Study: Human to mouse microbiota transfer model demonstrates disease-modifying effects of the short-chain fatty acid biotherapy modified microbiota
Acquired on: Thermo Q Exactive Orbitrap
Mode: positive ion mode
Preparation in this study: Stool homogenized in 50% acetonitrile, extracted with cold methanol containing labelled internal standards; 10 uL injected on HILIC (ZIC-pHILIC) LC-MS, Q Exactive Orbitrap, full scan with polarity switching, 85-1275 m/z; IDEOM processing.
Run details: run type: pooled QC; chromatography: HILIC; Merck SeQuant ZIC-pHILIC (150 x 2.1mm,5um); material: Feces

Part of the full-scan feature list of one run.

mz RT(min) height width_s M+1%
231.140 13.61 3.2e5 7 -
209.069 13.61 1.7e5 9 -
147.113 13.61 1.5e5 7 -
384.150 13.63 5.3e5 10 -
702.497 13.63 2.1e5 8 -
228.627 13.63 1.8e5 6 -
320.092 13.64 1.5e6 16 16
382.207 13.64 4.9e5 11 -
816.705 13.64 3.3e5 22 -
252.049 13.64 2.5e5 13 -
876.045 13.64 2.5e5 16 -
814.044 13.64 2.4e5 7 -
385.050 13.64 2.4e5 20 -
198.124 13.64 2.0e5 7 -
354.670 13.64 1.8e5 7 -
277.090 13.66 9.8e5 11 -
162.077 13.66 6.5e5 62 -
342.074 13.66 5.9e5 9 -
762.595 13.66 5.6e5 19 -
483.255 13.66 5.5e5 7 -
332.616 13.66 5.0e5 18 -
703.069 13.66 3.1e5 16 -
735.576 13.66 3.0e5 5 -
252.145 13.66 2.3e5 20 -
686.347 13.66 2.1e5 8 -
92.043 13.66 2.1e5 29 -
104.068 13.66 2.1e5 4 -
86.060 13.66 1.6e5 26 -
349.074 13.67 1.2e6 15 -
342.166 13.67 9.4e5 25 -
569.194 13.67 3.3e5 13 -
277.180 13.67 3.2e5 29 -
294.219 13.67 2.4e5 18 -
90.092 13.67 2.3e5 9 -
289.096 13.67 2.3e5 8 -
243.078 13.67 2.3e5 7 -
708.581 13.69 7.9e5 15 -
242.630 13.69 6.7e5 13 -
180.087 13.69 6.5e5 22 -
701.495 13.69 5.9e5 17 -
1050.625 13.69 5.6e5 7 -
221.096 13.69 4.6e5 9 -
476.330 13.69 3.8e5 19 -
161.097 13.69 3.6e5 16 -
787.605 13.69 3.5e5 13 -
204.057 13.69 3.3e5 19 -
290.208 13.69 3.2e5 10 -
166.108 13.69 2.9e5 26 -
144.066 13.69 2.8e5 22 -
716.065 13.69 2.8e5 13 -
212.012 13.69 2.6e5 9 -
343.547 13.70 1.2e6 16 41
564.040 13.70 1.1e6 14 -
697.089 13.70 9.4e5 14 57
212.112 13.70 9.1e5 20 -
353.076 13.70 5.6e5 9 -
547.212 13.70 5.5e5 10 -
1017.657 13.70 5.0e5 14 -
690.114 13.70 4.5e5 14 -
814.688 13.70 4.0e5 28 -
705.073 13.70 3.7e5 13 -
249.638 13.70 3.1e5 9 -
168.070 13.70 2.9e5 15 -
142.087 13.70 2.6e5 28 -
332.147 13.70 2.5e5 9 -
245.114 13.70 1.9e5 14 -
97.029 13.72 1.5e6 14 -
351.536 13.72 1.1e6 11 -
668.113 13.72 1.1e6 15 48
384.549 13.72 1.0e6 18 -
815.700 13.72 8.0e5 25 -
335.064 13.72 7.7e5 15 -
544.075 13.72 7.2e5 14 -
696.539 13.72 6.4e5 47 -
1029.145 13.72 5.7e5 13 -
97.025 13.72 5.5e5 15 -
450.404 13.72 3.6e5 17 -
400.219 13.72 3.6e5 14 -
166.028 13.72 3.5e5 14 -
172.117 13.72 3.4e5 33 -
279.160 13.72 3.3e5 32 -
334.568 13.72 3.3e5 15 -
261.121 13.72 3.3e5 10 -
227.164 13.72 2.8e5 6 -
278.108 13.72 2.8e5 10 -
621.042 13.72 2.8e5 17 -
326.050 13.72 2.6e5 18 -
346.162 13.72 2.2e5 6 -
405.200 13.72 1.8e5 18 -
124.059 13.73 1.3e6 15 -
231.098 13.73 7.4e5 17 -
702.067 13.73 7.1e5 16 -
667.611 13.73 3.6e5 9 -
212.177 13.73 3.4e5 17 -
227.188 13.73 2.7e5 9 -
542.026 13.73 2.5e5 17 -
299.086 13.73 2.2e5 13 -
212.117 13.75 1.1e6 29 -
1039.636 13.75 7.0e5 6 67
694.082 13.75 4.4e5 11 -
